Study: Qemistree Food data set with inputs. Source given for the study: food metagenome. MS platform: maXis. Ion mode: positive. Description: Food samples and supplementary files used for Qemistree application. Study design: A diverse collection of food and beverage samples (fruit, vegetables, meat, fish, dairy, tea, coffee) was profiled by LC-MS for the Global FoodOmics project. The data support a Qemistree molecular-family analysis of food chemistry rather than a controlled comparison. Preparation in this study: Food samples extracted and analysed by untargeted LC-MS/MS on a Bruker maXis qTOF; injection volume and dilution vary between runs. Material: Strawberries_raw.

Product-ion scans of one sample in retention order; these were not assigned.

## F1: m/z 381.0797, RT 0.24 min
143.0207  5
155.0250  5
161.0301  7
170.0345  3
173.0293  5
185.0289  3
191.0398  8
200.0453  11
201.0128  3
203.0531  100
204.0569  6
219.0243  3
221.0612  2
381.0810  47

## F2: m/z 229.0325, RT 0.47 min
136.0174  6
142.0834  6
149.0464  7
150.0546  71
155.9880  6
156.0123  47
168.0109  100
169.0153  17
182.0269  35
183.0327  25
229.0353  29

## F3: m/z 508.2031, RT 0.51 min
103.0540  1
107.0486  1
120.0810  92
121.0853  9
127.0400  1
131.0499  3
133.0591  1
145.0497  2
149.0611  7
166.0867  100
167.0900  13
191.0395  2
200.0463  1
281.0717  1

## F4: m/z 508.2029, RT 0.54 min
103.0541  3
120.0809  97
121.0842  10
127.0399  3
130.0510  3
131.0483  3
145.0506  2
149.0601  5
164.0689  2
166.0868  100
167.0909  12
168.0932  2
190.0540  2
200.0450  3

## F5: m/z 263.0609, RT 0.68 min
98.9848  22
100.0089  11
105.0046  17
114.0081  100
126.0092  26
140.0039  50
149.0100  13
154.0206  38
168.0181  11
172.9764  12
182.0354  16
190.9845  15
208.9969  25
237.0278  18

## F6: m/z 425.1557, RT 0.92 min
132.0801  2
144.0818  4
146.0599  18
147.0629  2
159.0930  5
170.0621  1
188.0711  100
189.0747  14
205.0980  22
206.0986  3

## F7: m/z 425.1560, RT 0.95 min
118.0651  1
130.0652  1
132.0812  1
144.0801  4
145.0846  1
146.0602  20
147.0614  2
159.0921  4
170.0606  3
188.0709  100
189.0747  13
190.0774  1
205.0980  23
206.1025  3

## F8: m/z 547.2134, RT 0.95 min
132.0810  1
144.0804  3
146.0600  12
159.0905  3
188.0712  100
189.0751  10
190.0815  1
205.0976  26
206.1040  3

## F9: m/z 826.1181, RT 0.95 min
188.0710  25
189.0750  4
205.0978  15
206.1012  2
540.0090  1
622.0283  100
623.0311  14
624.0332  2

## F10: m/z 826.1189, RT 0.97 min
188.0711  27
189.0745  3
205.0977  16
206.0997  2
540.0074  1
622.0283  100
623.0320  16
624.0313  2

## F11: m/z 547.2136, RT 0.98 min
144.0816  3
146.0588  8
159.0894  3
188.0711  100
189.0732  10
205.0645  2
205.0984  29
206.0975  3
337.1008  3

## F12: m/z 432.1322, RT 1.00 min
107.0512  16
122.0285  11
131.0505  4
149.0578  17
150.0638  3
151.0406  5
163.0418  3
188.0689  3
205.1025  3
243.0454  7
271.0111  3
271.0598  100
272.0667  13
303.0847  3

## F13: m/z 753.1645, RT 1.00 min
127.0398  100
163.0389  39
167.0353  8
247.0612  35
271.0609  39
272.0627  12
289.0710  54
301.0581  8
421.0760  10
431.0599  9
449.0697  14
465.1041  8
583.1086  12
601.1259  9

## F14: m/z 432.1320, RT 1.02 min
107.0477  17
108.0535  2
122.0273  5
131.0490  7
149.0597  14
151.0394  3
198.9728  3
243.0470  4
270.0799  4
271.0605  100
272.0638  11
273.0581  2

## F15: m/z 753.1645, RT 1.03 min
123.0445  19
127.0391  100
163.0404  54
167.0337  15
247.0588  42
271.0586  50
289.0726  77
290.0745  11
301.0554  16
421.0776  9
431.0648  12
449.0705  18
465.1017  16
583.1094  21

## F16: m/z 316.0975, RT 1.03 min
105.0351  38
139.0316  22
149.0604  100
150.0643  15
167.0289  9
185.0385  43
186.0406  11
196.0059  23
196.0532  42
219.0158  8
224.0451  6
242.0590  9
253.0577  7
270.0915  18

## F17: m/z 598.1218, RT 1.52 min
127.0370  40
135.0453  28
139.0405  51
163.0403  30
247.0678  32
257.0434  55
271.0622  48
291.0871  34
297.0376  28
311.0587  48
357.0278  26
409.0927  46
449.0830  100
483.0589  31

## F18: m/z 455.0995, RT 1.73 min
123.0455  7
139.0391  100
140.0440  9
147.0432  5
163.0371  5
197.0135  8
227.0233  9
245.0369  9
255.0209  5
257.0321  8
329.0305  5
345.0324  4
347.0445  18
365.0564  14

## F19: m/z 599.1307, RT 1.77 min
123.0436  14
130.0514  12
139.0397  100
257.0450  13
291.0858  26
310.0582  12
311.0552  15
312.0573  9
313.0691  37
329.0796  18
337.1057  14
347.0445  24
365.0557  31
449.0842  12

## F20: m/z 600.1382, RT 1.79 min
123.0453  9
139.0397  100
140.0439  8
165.0559  13
257.0423  8
291.0868  20
311.0523  11
313.0684  39
314.0791  7
329.0400  7
337.1050  15
347.0455  22
365.0511  18
449.0845  7

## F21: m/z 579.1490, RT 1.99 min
123.0438  6
127.0386  11
133.0650  100
134.0682  6
139.0397  12
163.0398  10
247.0605  5
259.0620  6
271.0596  8
275.0564  10
287.0573  13
289.0705  5
301.0695  4
409.0906  8

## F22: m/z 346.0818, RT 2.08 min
98.9765  6
110.9752  3
119.0487  10
147.0441  100
148.0497  8
165.0555  26
185.0423  5
189.0072  5
201.0096  4
219.0170  8
237.0280  10
239.0238  5
257.0346  8
281.0364  3

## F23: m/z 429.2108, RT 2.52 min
114.1187  4
131.0490  6
147.0432  9
203.0526  3
271.0591  17
429.2095  100

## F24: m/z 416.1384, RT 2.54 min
98.9905  4
100.0222  5
105.0699  11
133.0656  100
134.0681  11
136.0643  4
146.0262  36
147.0306  4
162.0412  6
171.0112  5
188.0355  13
202.0497  4
248.0588  27
266.0680  10

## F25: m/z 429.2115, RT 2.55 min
131.0491  5
147.0403  6
203.0522  3
271.0592  24
429.2103  100

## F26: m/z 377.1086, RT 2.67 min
81.0348  10
85.0300  9
87.0082  8
101.0612  6
109.0285  13
119.0488  17
127.0413  23
129.0184  9
129.0548  100
130.0590  13
137.0601  29
151.0768  29
159.0285  9
303.0147  7

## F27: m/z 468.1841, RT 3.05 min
128.0538  4
137.0243  100
138.0269  6
140.0710  11
149.0749  29
179.0344  7
190.0528  4
261.1250  5
275.0881  6
287.0527  5
305.0671  15
321.0950  4
338.1217  26
450.1766  12

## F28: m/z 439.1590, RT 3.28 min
137.0603  6
139.0394  100
149.0579  5
271.0607  43
272.0650  68
273.0676  47
274.0686  64
275.0739  16
275.0934  18
439.1599  58

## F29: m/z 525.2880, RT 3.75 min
137.0582  6
157.0674  4
174.0690  3
185.0425  4
189.0904  11
191.0696  4
217.0851  7
219.1020  100
220.1061  20
221.1086  4
311.1292  4
333.0919  10
341.1391  10
525.2878  75

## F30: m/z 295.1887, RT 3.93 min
103.0547  31
127.0379  5
131.0493  100
132.0518  8
137.0604  18
173.0370  6
182.0445  6
295.1876  24

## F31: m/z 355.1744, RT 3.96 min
107.0846  6
135.1176  100
136.1208  7
188.0545  6
203.0495  2
216.0886  2
254.1052  11
310.1653  32
311.1655  7
355.1732  71

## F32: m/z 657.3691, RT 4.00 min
496.0838  10
497.0981  4
657.3672  100

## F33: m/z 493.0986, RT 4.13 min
137.0571  6
149.0231  18
151.0804  4
177.0540  8
215.0735  26
225.0559  5
243.0647  48
244.0679  7
289.1087  9
310.1646  14
315.0875  10
317.0652  100
318.0718  24
319.0720  4

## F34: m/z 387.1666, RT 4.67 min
139.0368  10
147.0418  6
155.0355  13
165.0538  5
207.0987  6
219.1042  6
225.1131  100
226.1158  15
237.1138  9
249.1118  13
263.1266  5
291.1262  9
297.1135  5
303.1234  11

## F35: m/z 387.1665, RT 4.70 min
108.0833  3
139.0405  19
141.0928  6
151.0346  5
155.0336  19
165.0570  8
181.0523  4
225.1135  100
226.1146  11
249.1133  5
267.1269  4
291.1213  4
303.1210  3
339.2031  5

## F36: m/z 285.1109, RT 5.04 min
121.0276  27
137.0255  36
145.0647  24
153.0179  100
165.0207  37
285.1129  81

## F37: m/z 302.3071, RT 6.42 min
88.0744  4
106.0858  5
258.2768  3
284.2955  12
302.3084  100

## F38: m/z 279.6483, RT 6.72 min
86.1000  22
104.1080  34
125.0002  67
136.9328  17
137.0612  25
154.9409  20
172.9537  16
180.9588  27
181.0280  15
184.0738  100
190.9654  15
198.9720  27
216.9782  31
240.0986  31

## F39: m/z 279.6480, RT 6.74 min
104.1086  6
122.0366  11
125.0014  22
137.0602  100
138.0634  13
154.9432  5
180.9592  6
181.0286  6
184.0755  37
190.9579  5
198.9699  8
216.9798  10
217.9872  4
240.0989  13

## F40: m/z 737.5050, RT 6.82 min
483.2581  2
509.3270  8
510.3254  3
542.3176  4
737.5018  100

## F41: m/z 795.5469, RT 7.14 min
795.4186  2
795.5452  100

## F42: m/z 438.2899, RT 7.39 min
203.1106  5
249.1032  6
389.2554  5
435.2811  11
435.7829  7
438.2890  100

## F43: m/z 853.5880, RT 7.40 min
853.5873  100

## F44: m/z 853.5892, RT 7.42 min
853.5878  100

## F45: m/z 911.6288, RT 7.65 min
117.0955  1
911.6302  100

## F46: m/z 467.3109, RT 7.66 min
174.0933  1
203.1113  3
223.1329  2
310.1907  2
331.2130  3
338.2782  2
347.1777  2
389.2501  3
405.2108  1
447.2960  3
464.3013  9
464.8060  3
465.2961  3
467.3100  100

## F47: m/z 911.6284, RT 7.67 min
117.0904  1
911.6310  100

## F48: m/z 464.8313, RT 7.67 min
98.9844  28
127.0157  25
155.0058  14
173.0819  12
174.0917  21
183.0409  20
203.1124  28
223.1293  13
307.1420  11
337.2757  46
338.2795  21
389.2471  11
447.2945  19
463.3035  100

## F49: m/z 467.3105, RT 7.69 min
203.1120  3
223.1298  2
249.1032  2
281.1728  1
307.1388  1
310.1886  2
331.2121  2
347.1773  2
389.2521  3
447.2985  2
464.3037  12
464.8108  4
465.3071  3
467.3098  100

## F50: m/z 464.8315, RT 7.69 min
117.0911  8
127.0152  12
155.0119  21
183.0435  16
203.1143  22
281.1709  10
331.2099  10
337.1679  7
337.2746  37
347.1806  7
389.2502  17
405.2177  9
447.2975  13
463.3074  100

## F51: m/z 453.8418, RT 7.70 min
117.0936  38
175.1364  23
255.1597  17
313.1987  47
331.2090  39
371.2371  19
389.2550  100
429.2871  16
447.2924  76

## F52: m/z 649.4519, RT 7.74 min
337.1066  20
338.1059  2
649.4517  100

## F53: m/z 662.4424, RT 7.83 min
149.1313  5
167.1467  6
241.1850  12
259.1930  8
263.2367  8
337.2748  5
365.0969  7
521.4203  100
522.4247  49
523.4335  9
622.0353  10

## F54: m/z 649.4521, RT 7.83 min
337.1070  11
338.1096  3
649.4521  100

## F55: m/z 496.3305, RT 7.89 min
117.0931  1
175.1389  1
203.1134  3
232.1323  1
313.2031  1
389.2331  1
390.2542  1
447.2872  2
493.3235  2
493.8235  4
494.3260  1
494.5681  3
496.3316  100

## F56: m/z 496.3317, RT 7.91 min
117.0902  1
232.1351  1
281.1697  1
313.2039  1
331.2156  1
389.2520  2
390.2539  1
447.2913  2
448.2968  1
493.3232  3
493.8281  4
494.3231  1
494.5640  1
496.3317  100

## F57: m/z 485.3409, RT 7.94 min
117.0914  33
175.1348  17
255.1573  15
313.1998  45
314.2057  8
331.2122  47
371.2454  22
372.2431  9
389.2522  100
390.2573  13
429.2840  12
445.2787  10
447.2959  85
448.2955  18

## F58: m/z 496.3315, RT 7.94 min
175.1356  1
203.1139  1
223.1264  1
281.1679  1
313.2021  1
331.2145  1
389.2567  2
447.2961  2
448.2954  1
493.3223  4
493.8241  4
494.3281  1
494.5686  1
496.3322  100

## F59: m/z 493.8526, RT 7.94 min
117.0910  60
203.1125  73
232.1351  48
252.1512  32
255.1568  30
281.1687  72
307.1462  28
310.1936  52
313.1959  50
331.2073  78
371.2403  35
389.2521  80
447.2948  100
464.3004  28

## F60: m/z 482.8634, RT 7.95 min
115.0770  12
117.0919  44
157.1209  11
175.1355  31
255.1561  12
313.1986  42
331.2110  55
371.2455  29
389.2520  100
390.2551  19
429.2863  20
445.2836  12
447.2936  92
448.2977  21
